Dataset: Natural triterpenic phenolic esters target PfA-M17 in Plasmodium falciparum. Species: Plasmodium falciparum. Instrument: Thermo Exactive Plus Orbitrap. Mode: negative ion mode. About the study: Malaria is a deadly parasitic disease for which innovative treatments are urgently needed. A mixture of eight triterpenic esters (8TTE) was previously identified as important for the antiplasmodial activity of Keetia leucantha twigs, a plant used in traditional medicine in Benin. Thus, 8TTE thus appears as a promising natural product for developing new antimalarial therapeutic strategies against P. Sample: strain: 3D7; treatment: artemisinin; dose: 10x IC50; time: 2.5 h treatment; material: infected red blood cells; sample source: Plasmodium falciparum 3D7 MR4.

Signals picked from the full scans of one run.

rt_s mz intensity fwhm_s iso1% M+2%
1204 351.204 4.7e5 4 - -
1204 297.254 1.9e6 14 20 -
1204 304.167 1.6e6 4 - -
1204 333.230 1.1e6 9 - -
1204 433.269 5.7e5 7 - -
1204 306.164 5.2e5 3 - -
1204 562.420 5.1e5 8 - -
1204 579.447 4.3e5 4 - -
1204 374.253 3.9e5 9 - -
1205 335.269 3.0e6 7 23 -
1205 320.199 2.1e6 8 16 37
1205 449.301 1.9e6 10 25 -
1205 344.199 1.3e6 4 - -
1205 361.248 1.2e6 13 21 -
1205 389.264 1.0e6 5 - -
1205 526.384 1.0e6 6 33 -
1205 495.342 6.5e5 15 - -
1205 307.238 4.6e5 20 - -
1205 346.196 4.6e5 3 - -
1205 278.211 4.1e5 7 - -
1205 319.238 3.9e5 10 - -
1205 457.399 8.6e5 19 33 -
1205 493.327 7.9e5 9 - -
1205 417.274 5.6e5 31 - -
1205 402.248 4.6e5 8 - -
1205 564.436 4.1e5 10 - -
1205 495.306 4.0e5 11 - -
1206 465.368 2.2e6 4 31 -
1206 296.222 1.9e6 13 18 -
1206 372.285 1.9e6 5 22 -
1206 453.332 1.8e6 11 26 -
1206 471.378 1.2e6 7 27 -
1206 326.196 9.2e5 6 - -
1206 342.264 6.0e5 7 - -
1206 333.181 4.0e5 3 - -
1206 300.172 3.9e5 2 - -
1206 358.259 3.8e6 6 19 -
1206 479.384 2.9e6 6 27 -
1206 321.254 5.6e5 9 - -
1206 351.300 5.5e5 5 - -
1206 276.196 5.4e5 5 - -
1206 445.352 5.3e5 4 - -
1206 331.215 5.0e5 4 - -
1206 333.217 4.1e5 6 - -
1206 334.214 4.1e5 4 - -
1206 312.265 3.8e5 3 - -
1207 464.319 5.0e5 6 - -
1208 401.256 2.4e6 6 21 35
1208 301.248 9.4e5 5 - -
1208 430.279 7.1e5 14 - -
1208 439.272 4.6e5 5 - -
1208 337.225 3.7e5 3 - -
1208 365.279 4.1e6 7 21 -
1208 361.269 2.8e6 4 21 -
1208 461.301 1.2e6 6 30 -
1208 397.277 7.4e5 7 - -
1208 592.431 6.9e5 6 - -
1208 398.217 5.9e5 3 - -
1208 287.233 4.0e5 4 - -
1209 373.233 1.6e6 8 - -
1209 358.270 1.1e6 5 - -
1209 261.196 7.5e5 6 - -
1209 434.289 7.2e5 7 - -
1209 492.404 4.7e5 13 - -
1209 338.196 4.1e5 4 - -
1209 372.230 4.0e5 4 - -
1209 316.248 4.0e5 7 - -
1209 352.262 3.8e5 3 - -
1209 258.196 9.6e5 5 - -
1209 265.191 8.3e5 6 - -
1209 430.327 7.1e5 6 - -
1209 656.556 3.9e5 6 - -
1210 346.237 1.2e6 5 - -
1210 297.206 6.7e5 4 - -
1210 327.264 5.7e5 13 - -
1210 313.212 2.3e6 8 18 -
1210 294.206 1.8e6 6 15 -
1210 455.384 1.7e6 17 - -
1210 555.436 1.4e6 4 30 -
1210 465.295 1.3e6 12 30 -
1210 654.540 9.6e5 4 41 -
1210 391.272 9.5e5 6 - -
1210 395.363 9.4e5 11 27 -
1210 469.435 8.5e5 12 29 -
1210 636.493 8.4e5 5 - -
1210 433.343 7.5e5 5 - -
1210 251.175 7.3e5 4 - -
1210 431.339 7.1e5 13 - -
1210 457.327 7.0e5 26 - -
1210 349.189 5.7e5 6 - -
1210 447.285 4.7e5 24 - -
1210 347.246 4.1e5 3 - -
1210 345.280 3.8e5 19 - -
1211 371.290 4.0e6 12 24 -
1211 453.295 1.8e6 6 24 -
1211 378.264 1.7e6 5 21 -
1211 328.248 1.6e6 7 18 -
1211 338.269 1.4e6 11 - -
1211 484.374 1.1e6 5 - -
1211 448.305 1.0e6 4 - -
